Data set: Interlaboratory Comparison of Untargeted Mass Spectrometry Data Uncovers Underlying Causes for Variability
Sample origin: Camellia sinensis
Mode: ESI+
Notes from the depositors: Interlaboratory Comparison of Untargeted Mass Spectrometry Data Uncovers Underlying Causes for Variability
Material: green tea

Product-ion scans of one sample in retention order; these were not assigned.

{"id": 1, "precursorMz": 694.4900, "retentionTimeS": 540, "mass": [184.075,185.077,537.347], "intensity": [999,59,22]}

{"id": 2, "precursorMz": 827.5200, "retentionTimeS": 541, "mass": [184.074,185.072,409.243,425.218,426.217,427.226,441.288,441.306,458.219,687.621,687.642,767.436,768.467,769.482,771.462,776.489,778.532,794.535,795.515,809.538,810.510,810.548,811.517,811.560,812.520,812.556,813.565], "intensity": [999,51,45,202,67,28,24,22,24,30,39,45,21,22,46,23,24,84,30,20,86,48,50,25,66,63,33]}

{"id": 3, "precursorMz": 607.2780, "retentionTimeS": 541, "mass": [221.085,281.049,355.069,356.071,415.039,547.235,548.235,579.263,580.266], "intensity": [222,161,999,230,88,192,67,169,85]}

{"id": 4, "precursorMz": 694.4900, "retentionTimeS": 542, "mass": [184.074,185.075], "intensity": [999,47]}

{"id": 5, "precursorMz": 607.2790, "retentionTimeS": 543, "mass": [221.084,222.086,266.997,281.052,282.057,355.071,356.070,371.107,415.039,467.366,489.052,547.239,548.235,577.127,579.265,580.263], "intensity": [203,40,31,216,27,999,193,28,72,24,45,68,31,67,39,23]}

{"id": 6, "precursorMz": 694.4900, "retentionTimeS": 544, "mass": [184.074,185.076], "intensity": [999,67]}

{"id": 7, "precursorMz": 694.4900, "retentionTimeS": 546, "mass": [184.073,185.077,311.294,639.382,678.674], "intensity": [999,25,26,24,21]}

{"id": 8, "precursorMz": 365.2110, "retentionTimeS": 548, "mass": [69.070,91.050,102.091,109.097,121.099,157.130,187.148,199.973,240.267,284.281,285.097,304.260,306.158,311.291,324.326,326.962,327.082,330.313,347.230], "intensity": [387,133,161,108,103,106,109,146,225,152,176,136,106,117,999,282,133,234,102]}

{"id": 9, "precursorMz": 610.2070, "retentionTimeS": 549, "mass": [147.065,221.085,222.085,223.083,266.998,281.052,282.053,283.050,355.070,356.071,357.068,358.066,371.094,400.983,401.987,415.037,416.035,417.034,489.055], "intensity": [48,233,50,32,36,191,48,28,999,377,213,49,26,38,25,49,23,27,43]}

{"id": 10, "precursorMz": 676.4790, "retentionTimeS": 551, "mass": [184.074,185.077], "intensity": [999,65]}

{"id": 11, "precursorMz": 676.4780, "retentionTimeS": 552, "mass": [184.074,185.078,637.404], "intensity": [999,59,28]}

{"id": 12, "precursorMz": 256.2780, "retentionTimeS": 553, "mass": [58.052,71.084,74.063,88.076,89.079,102.092,144.145,240.266], "intensity": [193,201,243,999,160,840,152,147]}

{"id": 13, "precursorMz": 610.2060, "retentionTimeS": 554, "mass": [147.067,221.085,222.087,267.001,281.051,282.051,283.051,355.070,356.071,357.069,358.069,371.099,400.981,415.036,416.038,489.054], "intensity": [43,227,57,35,156,40,29,999,346,236,50,46,37,62,33,42]}

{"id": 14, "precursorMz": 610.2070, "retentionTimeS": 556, "mass": [147.065,221.084,222.086,266.997,281.052,282.051,355.070,356.071,357.068,358.072,371.101,400.984,415.037,416.038,417.032,489.058,490.055,577.125], "intensity": [44,266,60,56,192,52,999,397,216,55,33,56,80,31,21,48,25,27]}

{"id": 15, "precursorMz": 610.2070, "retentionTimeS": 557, "mass": [147.065,221.085,222.084,223.082,266.998,281.052,282.052,283.048,335.258,355.070,356.070,357.069,358.070,371.103,400.985,415.036,416.035,489.051,490.049,577.125,578.133,593.461], "intensity": [35,218,49,27,47,178,67,35,34,999,333,218,36,40,29,70,29,41,20,24,20,30]}

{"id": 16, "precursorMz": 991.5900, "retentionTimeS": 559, "mass": [547.236,681.354,740.356,741.364,823.444,824.453,825.457,826.463,841.456,853.439,853.475,854.451,863.474,864.480,865.477,866.483,867.467,881.480,893.487,904.503,905.487,906.497,945.516,946.521,973.548,974.552,975.558,976.571], "intensity": [97,51,517,202,140,853,434,88,83,68,46,77,143,707,504,156,58,44,50,89,360,180,121,88,999,727,243,53]}

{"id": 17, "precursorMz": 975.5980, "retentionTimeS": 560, "mass": [957.574], "intensity": [999]}

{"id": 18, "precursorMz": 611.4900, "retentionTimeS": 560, "mass": [147.067,161.134,221.084,222.087,223.079,241.194,257.190,259.204,261.223,281.053,282.053,283.045,333.243,335.258,336.261,337.273,355.070,356.069,357.068,358.070,359.063,371.100,416.039,417.029,519.416,537.429,593.457,594.456], "intensity": [63,80,298,142,52,101,85,294,87,212,96,102,254,482,90,53,999,872,542,160,52,69,84,61,126,72,299,117]}

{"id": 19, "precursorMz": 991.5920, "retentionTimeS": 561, "mass": [681.349,740.357,741.351,823.443,824.449,825.454,826.450,853.453,863.471,864.483,865.475,866.475,867.466,881.480,882.495,893.475,903.507,904.511,905.489,906.489,907.491,945.520,946.517,973.547,974.551,975.549], "intensity": [50,214,78,102,331,162,46,60,217,999,816,342,50,123,55,46,83,137,535,266,81,241,170,867,473,160]}

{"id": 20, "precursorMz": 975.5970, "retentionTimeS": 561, "mass": [974.549,975.564,975.661], "intensity": [13,999,16]}

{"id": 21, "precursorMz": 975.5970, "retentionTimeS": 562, "mass": [974.554,975.462,975.564,975.657], "intensity": [10,8,999,24]}

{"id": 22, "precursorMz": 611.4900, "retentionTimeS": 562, "mass": [95.084,147.117,159.117,161.133,173.132,221.085,222.086,241.194,257.190,259.206,260.210,261.221,281.052,282.052,333.243,334.247,335.258,336.263,337.269,355.070,356.071,357.068,358.068,519.421,520.423,537.432,593.456,594.459], "intensity": [114,130,126,110,102,255,113,232,107,623,166,273,179,104,676,142,999,272,172,838,822,488,138,269,150,142,635,345]}

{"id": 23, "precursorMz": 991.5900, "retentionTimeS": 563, "mass": [681.339,740.358,741.361,809.425,823.449,824.449,825.454,863.471,864.484,865.464,866.466,867.461,881.474,903.505,904.510,905.491,906.491,907.477,922.519,945.519,946.522,947.520,973.548,974.552,975.556], "intensity": [100,256,110,76,109,394,167,174,648,929,432,109,92,158,443,999,440,89,74,645,339,126,963,599,203]}

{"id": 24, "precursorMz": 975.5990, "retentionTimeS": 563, "mass": [974.551,975.470,975.564,975.662], "intensity": [13,6,999,22]}

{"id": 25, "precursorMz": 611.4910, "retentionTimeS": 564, "mass": [121.102,133.101,135.118,147.117,159.117,161.132,173.132,221.084,241.195,257.191,259.205,260.210,261.220,281.052,333.243,334.244,335.258,336.262,337.271,355.070,356.070,357.068,358.069,519.418,520.424,537.430,593.455,594.460], "intensity": [111,104,138,157,129,164,101,202,291,153,728,153,251,162,758,161,999,290,152,710,779,476,107,299,144,155,808,332]}

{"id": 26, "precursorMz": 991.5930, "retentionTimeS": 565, "mass": [863.467,864.479,865.457,866.459,867.458,903.498,904.513,905.488,906.492,907.490,933.522,945.517,946.521,947.522,973.550,974.552,975.548], "intensity": [41,76,365,176,90,78,188,696,380,89,52,999,561,221,502,347,113]}

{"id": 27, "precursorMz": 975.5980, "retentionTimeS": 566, "mass": [974.551,975.472,975.565,975.664], "intensity": [27,10,999,19]}

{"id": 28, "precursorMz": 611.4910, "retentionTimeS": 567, "mass": [135.120,147.118,161.133,221.084,222.086,223.082,241.194,259.204,261.220,266.996,281.052,282.052,283.048,333.242,334.246,335.259,336.259,337.269,355.069,356.071,357.068,358.068,359.068,519.418,520.421,537.432,593.456,594.459], "intensity": [79,90,70,284,151,76,124,321,84,70,214,132,86,379,67,398,78,84,999,866,649,161,61,162,74,112,336,131]}

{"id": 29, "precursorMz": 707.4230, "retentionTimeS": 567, "mass": [184.075], "intensity": [999]}

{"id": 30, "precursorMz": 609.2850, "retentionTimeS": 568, "mass": [161.132,221.085,222.083,241.196,259.206,261.218,266.999,281.051,282.052,333.243,335.258,336.262,355.070,356.070,357.068,371.102,400.984,415.036,416.041,489.058,519.418,531.237,577.244,591.258,592.262,593.273,593.455,594.460], "intensity": [28,215,54,37,102,38,32,160,37,87,116,30,999,293,180,53,32,59,27,36,33,47,29,272,130,31,88,37]}

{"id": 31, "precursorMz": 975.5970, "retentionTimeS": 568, "mass": [974.553,975.459,975.564,975.675], "intensity": [44,6,999,9]}

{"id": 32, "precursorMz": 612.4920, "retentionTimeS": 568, "mass": [161.133,221.085,222.085,223.081,241.195,259.206,261.219,266.996,281.052,282.051,283.049,333.241,334.244,335.260,336.262,355.070,356.070,357.068,358.069,359.064,373.102,402.985,417.032,491.054,519.420,593.455,594.457,595.446], "intensity": [54,192,139,135,60,219,64,59,141,86,144,148,62,200,64,601,617,999,237,96,61,67,77,67,62,139,131,51]}

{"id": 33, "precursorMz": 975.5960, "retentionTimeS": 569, "mass": [973.544], "intensity": [999]}

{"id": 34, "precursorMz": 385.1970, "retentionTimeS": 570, "mass": [93.069,105.072,125.133,129.058,149.022,167.075,183.175,184.075,209.117,267.220,297.277,311.268,324.325,326.961,343.134,348.044,348.222,367.354,368.289,368.379,369.264,371.287], "intensity": [215,310,215,187,202,189,194,298,174,174,204,192,999,189,473,209,266,224,228,193,234,309]}

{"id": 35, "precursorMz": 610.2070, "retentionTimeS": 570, "mass": [147.067,221.085,222.086,223.084,266.998,281.051,282.052,283.047,355.070,356.071,357.068,358.070,371.102,372.094,400.983,415.035,416.038,489.052,577.125], "intensity": [34,215,55,29,47,178,45,23,999,374,219,56,38,20,26,73,24,39,30]}

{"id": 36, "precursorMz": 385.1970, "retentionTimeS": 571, "mass": [89.909,95.086,105.069,149.009,184.071,242.799,255.056,271.824,299.187,324.327,343.129,345.233,367.276,367.336,369.242,371.297], "intensity": [284,269,379,374,999,387,311,474,295,378,263,436,261,379,261,437]}

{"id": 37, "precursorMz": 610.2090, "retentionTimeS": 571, "mass": [147.066,221.085,222.087,223.082,267.000,281.052,282.053,283.050,355.071,356.072,357.068,358.068,371.102,400.985,415.037,416.037,489.059,490.055,577.135], "intensity": [27,229,55,30,46,200,50,34,999,356,233,45,44,54,80,34,36,24,24]}

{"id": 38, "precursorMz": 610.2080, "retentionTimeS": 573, "mass": [147.067,219.175,221.085,222.087,223.083,266.998,281.051,282.055,283.049,355.071,356.071,357.068,358.068,371.102,400.987,415.038,416.039,489.055,490.056,577.126], "intensity": [30,30,248,49,24,34,174,50,26,999,363,206,48,48,31,70,37,31,26,22]}

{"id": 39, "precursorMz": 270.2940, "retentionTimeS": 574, "mass": [57.070,71.086,158.155,159.159], "intensity": [35,205,999,88]}

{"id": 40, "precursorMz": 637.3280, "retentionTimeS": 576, "mass": [393.086,525.180,526.184,581.243,582.246,583.248], "intensity": [21,125,30,999,321,67]}

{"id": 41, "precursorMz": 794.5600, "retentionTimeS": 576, "mass": [184.074,185.077,776.521,777.524,778.528,779.532], "intensity": [999,63,888,435,141,23]}

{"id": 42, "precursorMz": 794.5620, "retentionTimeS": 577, "mass": [184.074,185.077,776.523,777.525,778.527,779.524], "intensity": [999,54,890,471,122,21]}

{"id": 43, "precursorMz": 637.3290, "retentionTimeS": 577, "mass": [283.264,311.293,371.220,385.178,469.338,470.164,495.410,525.178,559.236,560.240,581.198,581.243,582.247,583.260,619.255,620.259,621.259,623.513], "intensity": [130,52,39,78,45,38,55,132,146,72,35,999,267,62,351,168,64,45]}

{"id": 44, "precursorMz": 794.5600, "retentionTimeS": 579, "mass": [184.074,185.077,776.521,777.525,778.529,779.526], "intensity": [999,60,872,430,110,20]}

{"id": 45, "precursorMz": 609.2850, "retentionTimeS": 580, "mass": [147.066,221.085,222.084,266.999,281.051,282.052,283.048,355.070,356.070,357.069,358.068,371.103,400.985,415.037,416.035,489.055,531.240,532.245,559.233,560.234,577.126,591.260,592.262,593.266], "intensity": [38,238,52,33,180,41,24,999,337,176,33,37,35,69,29,38,60,31,42,21,31,509,197,38]}

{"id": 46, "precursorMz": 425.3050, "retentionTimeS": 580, "mass": [281.137,301.141,315.119,365.193,366.197,385.178,386.183], "intensity": [82,90,70,519,102,999,227]}

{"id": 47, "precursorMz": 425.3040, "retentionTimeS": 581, "mass": [281.137,301.141,315.121,343.134,365.195,366.197,369.156,385.178,386.182,387.176], "intensity": [75,73,82,41,455,123,27,999,183,69]}

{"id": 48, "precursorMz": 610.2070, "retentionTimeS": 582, "mass": [147.065,221.084,222.086,223.082,266.999,281.051,282.052,283.049,355.070,356.071,357.069,358.068,371.101,400.984,415.038,416.035,489.054,577.126,591.259], "intensity": [33,243,52,26,42,171,50,26,999,349,225,47,43,37,67,34,43,26,21]}

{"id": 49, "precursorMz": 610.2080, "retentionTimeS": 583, "mass": [147.066,221.084,222.085,223.082,266.999,281.051,282.051,283.048,355.070,356.071,357.068,358.068,371.102,400.984,415.037,416.038,489.056,577.123], "intensity": [30,223,50,23,42,178,46,33,999,350,221,41,33,40,70,26,40,27]}

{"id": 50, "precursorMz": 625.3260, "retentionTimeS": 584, "mass": [552.271,565.281,566.284], "intensity": [602,999,338]}

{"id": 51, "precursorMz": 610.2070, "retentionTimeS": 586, "mass": [147.067,221.085,222.086,223.083,267.001,281.051,282.053,283.049,355.071,356.071,357.069,358.068,371.101,400.986,415.037,416.037,489.056,577.127], "intensity": [34,238,51,24,39,183,49,24,999,353,219,49,36,39,70,28,36,23]}
